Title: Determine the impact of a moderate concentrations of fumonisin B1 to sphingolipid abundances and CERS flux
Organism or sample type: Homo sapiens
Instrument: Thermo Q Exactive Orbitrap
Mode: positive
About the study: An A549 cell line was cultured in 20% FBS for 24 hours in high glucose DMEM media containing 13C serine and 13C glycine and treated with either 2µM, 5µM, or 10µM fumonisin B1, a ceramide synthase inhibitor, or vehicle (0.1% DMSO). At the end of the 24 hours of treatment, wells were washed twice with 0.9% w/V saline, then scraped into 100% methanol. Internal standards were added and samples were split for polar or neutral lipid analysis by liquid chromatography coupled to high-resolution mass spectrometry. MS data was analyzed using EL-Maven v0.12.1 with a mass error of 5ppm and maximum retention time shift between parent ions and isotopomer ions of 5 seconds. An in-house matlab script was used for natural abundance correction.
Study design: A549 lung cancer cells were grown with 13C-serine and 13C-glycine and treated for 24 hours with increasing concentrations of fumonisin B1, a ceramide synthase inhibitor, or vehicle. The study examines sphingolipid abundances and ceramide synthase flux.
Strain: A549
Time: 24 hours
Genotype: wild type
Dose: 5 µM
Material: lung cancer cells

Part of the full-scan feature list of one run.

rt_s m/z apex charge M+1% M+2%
519 441.219 3.2e6 1 31 6
519 523.354 2.4e6 1 24 -
520 501.372 4.7e6 1 26 4
520 419.237 3.6e6 1 32 5
551 310.311 2.9e6 1 22 2
563 401.342 2.0e6 1 27 4
568 336.326 2.5e6 1 24 3
573 391.284 1.1e8 1 26 3
573 413.266 1.6e7 1 27 3
573 798.588 1.2e7 1 48 13
573 803.543 8.8e6 1 53 16
580 326.342 2.1e6 1 22 2
582 312.326 2.5e7 1 23 2
589 758.287 2.4e6 1 28 4
591 523.300 4.4e6 1 43 8
594 326.342 2.2e6 1 22 2
596 774.281 3.5e6 - - -
598 1356.801 3.3e6 1 70 53
598 1373.828 3.0e6 1 82 45
598 1378.783 2.9e6 1 73 47
600 338.342 1.7e8 1 24 3
600 360.324 3.3e7 1 21 2
600 697.658 9.8e6 1 47 14
600 321.315 6.1e6 1 23 4
600 675.676 6.0e7 1 48 11
601 385.274 2.4e6 1 29 -
601 884.544 5.3e6 1 57 17
601 889.500 3.9e6 1 51 23
601 1153.722 2.1e6 1 69 35
606 849.507 2.6e6 1 49 14
606 867.518 1.9e6 1 52 -
608 725.513 4.3e6 1 39 9
608 340.357 3.1e6 1 22 3
613 540.504 6.6e6 1 37 6
613 734.500 1.9e6 1 42 10
619 623.387 2.9e6 1 38 9
623 775.456 2.2e6 2 88 -
626 737.507 2.0e6 1 40 -
628 575.504 4.4e6 1 40 7
629 852.560 2.1e6 - - -
632 599.504 1.2e7 1 44 9
632 876.560 7.9e6 1 51 14
632 881.516 5.1e6 1 45 -
632 859.534 3.6e6 1 50 -
633 665.433 2.5e6 1 49 9
633 647.423 2.5e6 1 43 10
634 763.523 2.5e6 1 39 -
636 850.547 2.1e6 1 47 -
637 845.591 3.1e6 1 44 12
638 625.519 2.0e7 1 45 10
638 902.576 1.7e7 1 50 14
638 885.549 7.1e6 1 51 17
638 907.531 6.8e6 1 46 14
639 675.544 3.5e7 1 43 25
640 753.544 7.5e6 1 43 11
640 340.357 3.9e6 1 18 -
640 697.526 2.0e6 1 43 23
641 758.286 2.4e6 1 41 6
642 886.581 3.1e6 1 58 24
643 678.507 4.4e7 1 40 9
643 700.489 3.4e6 1 43 -
643 702.507 2.2e6 1 37 13
643 568.535 1.3e7 1 37 7
643 757.575 3.7e6 1 43 10
643 762.531 2.1e6 1 35 -
644 837.643 4.3e6 1 42 12
644 752.523 3.2e6 1 41 12
644 513.537 3.1e6 1 35 6
644 855.654 1.8e7 1 51 13
644 877.635 8.2e6 1 42 12
644 366.373 4.7e6 1 28 3
646 774.281 4.1e6 1 32 -
647 613.519 2.5e6 1 43 11
648 696.475 4.1e6 1 48 12
648 813.538 5.8e6 1 40 11
649 701.559 4.6e7 1 45 14
649 732.597 4.8e6 1 41 9
649 649.401 4.1e6 1 43 10
649 723.541 3.6e6 1 49 15
649 710.615 5.8e7 1 42 10
650 728.523 3.5e6 1 46 -
650 712.527 2.4e6 1 37 10
651 429.373 4.6e6 1 30 4
651 601.519 3.7e6 1 39 10
651 859.531 3.0e6 1 44 -
652 854.575 6.0e6 1 51 14
652 726.504 3.7e6 1 40 -
652 837.549 3.5e6 1 46 23
654 706.529 7.4e6 - - -
654 787.520 4.0e6 1 46 -
654 677.559 3.4e6 1 46 95
654 765.538 3.6e7 1 42 10
654 679.449 1.2e7 1 45 12
654 762.528 1.1e7 1 56 38
655 704.522 8.0e7 1 44 -
655 577.519 2.8e7 1 41 8
656 766.559 4.8e6 1 38 11
656 776.296 2.4e6 1 31 -
657 880.591 9.5e6 1 52 14
657 897.622 3.2e6 1 50 18
657 885.547 2.0e6 1 56 -
658 689.559 3.3e7 1 45 13
658 603.535 1.8e7 1 43 9
658 863.564 4.2e6 1 48 15
659 928.591 4.7e6 1 54 -
659 647.422 3.3e6 1 47 9
659 693.600 1.1e7 1 43 9
659 675.590 9.1e6 1 41 10
659 805.575 5.2e6 1 44 13
659 651.534 4.4e6 1 56 10
659 513.537 3.4e6 1 35 9
660 778.538 9.1e6 1 43 13
660 1652.096 2.1e6 1 99 55
661 904.591 8.9e7 1 53 14
661 692.522 2.2e7 1 44 9
661 1791.149 7.9e6 1 111 61
661 839.554 6.5e6 1 47 -
661 1774.122 3.8e6 1 94 59
661 627.535 1.2e8 1 44 10
661 887.565 3.8e7 1 53 15
661 909.546 7.6e6 1 55 16
661 774.281 3.8e6 1 29 -
661 1796.104 2.0e6 1 110 75
662 649.401 2.9e6 1 46 15
663 531.408 3.5e6 1 30 -
663 1678.112 2.4e6 1 90 58
663 754.538 2.3e7 1 45 11
663 632.277 1.6e7 1 27 4
663 620.566 8.0e6 1 46 10
663 649.303 3.5e6 1 30 -
664 1702.112 4.7e6 1 71 40
664 809.606 3.8e6 1 47 14
664 730.538 8.7e7 1 44 11
664 788.544 3.9e6 1 62 40
665 815.554 3.2e7 1 43 12
665 812.544 7.2e6 1 64 43
665 791.554 1.5e7 1 43 -
666 664.528 1.1e7 1 35 9
666 742.311 5.0e6 1 31 6
666 752.520 2.5e6 - - -
666 873.623 4.4e6 1 45 17
666 837.534 2.0e6 1 41 -
667 822.754 3.7e6 - - -
667 856.596 2.3e6 1 56 20
667 930.607 5.3e6 1 57 19
668 804.554 1.4e7 1 49 11
668 653.551 5.9e6 1 46 12
668 913.580 1.9e6 1 54 16
668 781.575 8.7e6 1 46 12
669 779.554 6.6e6 - - -
669 591.535 2.9e6 1 43 11
669 776.297 2.4e6 1 35 -
669 809.573 2.1e6 1 28 -
670 841.569 3.7e6 1 45 15
671 723.569 5.7e7 1 42 10
671 718.538 3.6e7 1 45 11
671 596.566 1.7e7 1 43 8
671 785.606 6.0e6 1 44 11
671 831.590 3.0e6 1 53 15
671 722.563 2.1e6 - - -
674 681.522 5.4e6 1 42 12
675 703.575 4.6e8 1 47 41
675 725.556 1.7e7 1 43 41
675 1406.143 7.8e6 1 94 99
675 646.582 3.1e6 1 45 12
675 690.543 3.0e6 1 50 12
676 817.569 1.0e7 1 47 -
676 854.569 5.9e6 1 66 15
676 1483.123 2.2e6 1 91 78
676 1409.107 7.6e6 1 82 64
676 767.554 3.1e6 - - -
677 802.535 3.0e6 1 56 -
677 814.560 2.7e6 - - -
677 1486.085 6.7e6 1 75 48
677 783.562 2.2e6 1 21 -
678 706.538 4.8e8 1 42 10
678 780.554 9.2e7 1 50 -
678 728.520 1.7e7 1 45 -
678 1412.070 1.6e7 1 88 43
678 1436.069 2.5e6 1 76 -
678 1595.111 3.2e6 1 78 40
679 911.562 2.7e6 1 50 -
679 1571.112 2.4e6 1 66 40
679 629.550 2.8e7 1 43 10
679 906.607 1.8e7 1 51 14
679 889.580 8.7e6 1 48 14
679 865.580 6.2e6 1 47 19
679 759.337 5.7e6 1 35 -
680 882.607 1.2e7 1 49 14
680 830.569 8.0e6 1 48 -
680 738.507 5.8e6 1 45 47
680 887.562 2.1e6 1 60 -
680 768.554 8.0e6 1 48 13
680 746.560 3.0e6 - - -
680 1499.100 2.0e6 1 78 38
681 605.550 4.4e7 1 45 9
681 1682.143 2.6e6 1 95 47
681 1658.142 2.1e6 1 108 54
682 744.553 2.6e7 1 42 -
682 790.559 3.3e7 1 55 35
682 1586.132 6.8e6 1 76 39
682 1583.122 3.9e6 1 91 62
682 915.595 2.0e6 1 68 -
683 793.569 1.0e8 1 44 12
683 536.165 6.6e6 1 40 26
683 880.585 3.3e6 1 58 -
683 756.553 4.9e7 1 47 12
683 738.646 4.3e7 1 40 11
683 543.547 1.9e7 1 34 7
683 729.591 1.3e7 1 46 16
683 815.551 6.2e6 1 55 -
683 655.566 6.1e6 1 45 -
683 932.622 5.0e6 1 64 16
683 756.326 5.0e6 1 30 -
683 822.754 4.5e6 1 57 18
683 896.770 4.0e6 1 72 22
683 716.559 2.8e6 1 46 -
683 819.572 2.6e6 1 21 -
683 812.541 2.3e6 1 76 -
684 525.537 4.7e7 1 34 5
684 807.572 4.6e7 1 25 6
684 1439.089 4.3e6 1 51 22
684 565.529 4.1e6 1 37 -
684 524.531 3.7e6 - - -
684 507.526 3.1e6 1 37 -
684 740.558 2.7e6 1 41 18
685 758.285 5.8e6 1 36 -
685 1488.100 3.0e6 1 80 -
685 1525.116 5.3e6 1 98 -
685 369.351 4.5e6 1 35 -
686 732.554 1.4e9 1 45 11
686 732.272 3.2e7 1 23 4
686 742.310 1.6e7 1 33 -
686 856.585 1.5e7 1 53 19
686 749.296 1.1e7 1 25 -
686 843.585 4.2e6 1 47 10
686 1438.085 4.6e6 - - -
687 1464.101 8.0e7 1 83 44
687 764.522 9.6e6 - - -
687 521.529 2.0e6 1 27 -
687 770.569 8.0e6 1 47 15
687 643.566 3.1e6 1 45 11
688 707.597 6.3e7 1 36 7
688 705.591 5.4e7 1 53 -
688 754.535 3.9e7 1 43 6
688 631.566 3.6e6 1 36 -
688 1452.101 2.9e6 1 81 44
688 1422.055 2.1e6 1 106 -
688 920.622 2.1e6 1 55 24
688 690.507 9.3e6 1 43 40
688 1437.137 2.3e6 1 82 -
688 908.623 1.9e6 1 63 -
689 794.262 2.0e6 - - -
689 1440.147 2.0e6 1 50 -
689 549.488 3.8e6 - - -
689 770.509 3.5e6 1 47 15
689 1466.910 3.4e6 1 95 71
690 1483.940 2.9e6 1 92 88
690 796.261 2.1e6 1 28 -
691 774.280 8.6e6 1 31 -
691 1538.116 7.3e6 1 101 -
691 791.307 4.7e6 1 33 -
692 746.286 2.3e7 1 29 5
692 1490.116 2.1e7 1 100 46
692 717.591 5.5e6 1 47 50
692 806.569 1.2e8 1 52 14
692 742.311 8.7e6 - - -
692 828.551 4.4e6 1 60 15
692 763.312 4.4e6 1 30 -
692 819.585 2.7e6 - - -
693 762.581 2.1e6 - - -
693 651.567 2.1e6 1 36 -
694 720.554 6.7e7 1 45 10
694 764.558 7.9e6 1 52 -
694 1478.117 3.9e6 1 94 39
694 764.522 1.5e7 1 54 42
694 1514.117 6.4e6 1 99 -
694 1475.087 2.6e6 - - -
694 1588.132 2.5e6 1 97 -
695 716.523 2.4e7 1 42 -
695 780.552 2.2e7 1 45 -
695 785.578 1.1e7 1 16 -
695 575.503 6.3e6 1 38 11
695 1502.115 2.5e6 1 94 -
695 623.503 2.1e6 1 49 -
696 758.570 5.7e8 1 47 12
696 782.569 4.6e8 1 49 -
696 1540.132 2.5e7 1 93 53
696 677.334 2.1e7 1 26 6
696 1564.132 1.2e7 1 89 -
696 660.308 8.9e7 1 27 4
696 804.551 1.7e7 1 45 -
696 1516.131 1.7e7 1 91 41
696 682.290 3.8e6 1 28 -
696 720.366 2.8e6 1 27 -
696 1474.083 2.6e6 - - -
696 1504.075 2.6e6 1 125 71
696 796.525 2.6e6 1 39 -
697 690.543 1.0e7 1 45 -
697 1476.091 1.9e6 - - -
697 722.512 4.0e7 1 46 21
697 1498.084 4.8e6 1 109 74
697 1480.076 4.0e6 1 104 56
697 1522.084 3.7e6 1 103 73
697 581.493 2.3e6 1 42 -
698 740.523 4.5e7 1 49 51
698 599.503 8.8e6 1 39 13
698 842.304 2.1e6 - - -
699 832.585 6.3e7 1 55 14
699 766.574 1.2e7 1 56 14
699 718.529 6.9e6 1 34 -
699 854.567 2.7e6 1 55 -
699 882.601 2.5e6 1 65 23
699 692.559 2.7e7 1 41 10
699 1590.147 5.4e6 1 75 -
699 710.512 3.3e6 1 41 -
700 1528.132 2.5e6 1 90 -
700 1566.144 7.2e6 1 81 -
700 1504.133 5.0e6 1 99 50
700 657.582 2.6e6 1 50 -
701 790.538 1.4e7 1 53 39
701 746.570 2.3e8 1 47 12
701 830.567 1.1e7 1 49 -
701 750.595 2.6e6 - - -
702 808.585 3.1e8 1 52 14
702 751.601 7.5e7 1 44 11
702 1554.148 6.8e6 1 102 49
702 1616.163 4.7e6 1 101 54
702 1559.179 2.7e6 1 89 48
702 1493.135 2.9e6 1 57 -
702 1525.099 2.4e6 - - -
703 1592.161 5.6e6 1 77 52
703 1530.146 3.7e6 1 88 47
703 704.523 3.3e6 1 51 -
703 1574.115 3.1e6 1 92 84
703 1512.101 2.7e6 1 92 -
703 845.601 2.0e6 - - -
703 709.554 1.2e7 1 39 11
703 568.535 2.5e6 1 47 19
704 766.538 8.7e7 1 49 45
704 625.519 1.4e7 1 45 8
704 858.601 5.8e6 1 50 18
704 1532.067 2.7e6 1 95 -
704 1550.113 2.5e6 1 115 84
704 792.590 7.9e6 1 50 15
704 788.520 4.1e6 1 47 -
704 607.391 1.9e6 1 51 -
705 742.539 1.7e7 1 48 31
705 601.519 3.4e6 1 46 -
706 674.512 9.4e6 1 43 12
707 784.585 2.0e8 1 48 13
707 716.559 2.7e7 1 43 -
707 1484.921 6.9e6 1 94 72
707 849.290 2.9e6 1 34 -
707 736.528 2.2e6 1 51 -
707 731.607 3.2e7 1 50 47
707 832.264 6.4e6 1 32 6
707 820.585 3.2e6 - - -
707 856.583 2.2e6 1 45 -
707 1557.166 1.9e6 1 56 -
708 795.570 2.1e6 - - -
708 772.585 9.8e7 1 48 12
708 790.574 1.1e7 1 49 -
708 1194.819 6.9e6 1 93 39
708 520.509 2.0e6 - - -
709 1480.131 2.0e6 1 87 45
709 1518.148 7.9e6 1 95 -
709 792.554 3.4e6 - - -
710 734.570 6.7e8 1 45 12
710 718.575 7.6e7 1 43 9
710 1468.133 2.6e7 1 85 43
710 756.551 2.5e7 1 42 -
710 730.539 6.6e6 1 41 -
710 1506.148 5.8e6 1 84 50
710 1542.148 5.0e6 1 105 -
710 1452.138 4.7e6 1 102 48
710 1569.166 3.7e6 - - -
710 740.556 3.2e6 1 43 -
710 821.602 2.0e6 - - -
710 1482.091 6.2e6 1 97 -
710 1500.097 2.5e6 1 111 -
710 770.510 2.2e6 1 47 -
711 748.527 5.6e7 1 45 23
711 796.585 1.4e7 1 51 14
711 607.508 2.9e6 1 38 -
711 1500.142 2.9e6 1 88 -
711 692.523 2.7e6 1 38 49
712 665.583 5.9e6 1 36 13
712 766.574 5.6e7 1 47 11
712 834.601 5.5e7 1 56 14
712 1458.091 9.3e6 1 92 59
712 793.593 7.6e6 1 31 5
712 754.538 4.9e6 1 52 -
712 704.559 4.1e6 1 36 -
712 1468.926 3.6e6 1 74 71
712 1472.048 2.5e6 1 111 86
713 766.677 1.3e7 1 50 12
713 742.574 1.1e7 1 46 -
713 846.279 3.7e6 1 33 -
713 1485.955 3.5e6 1 91 91
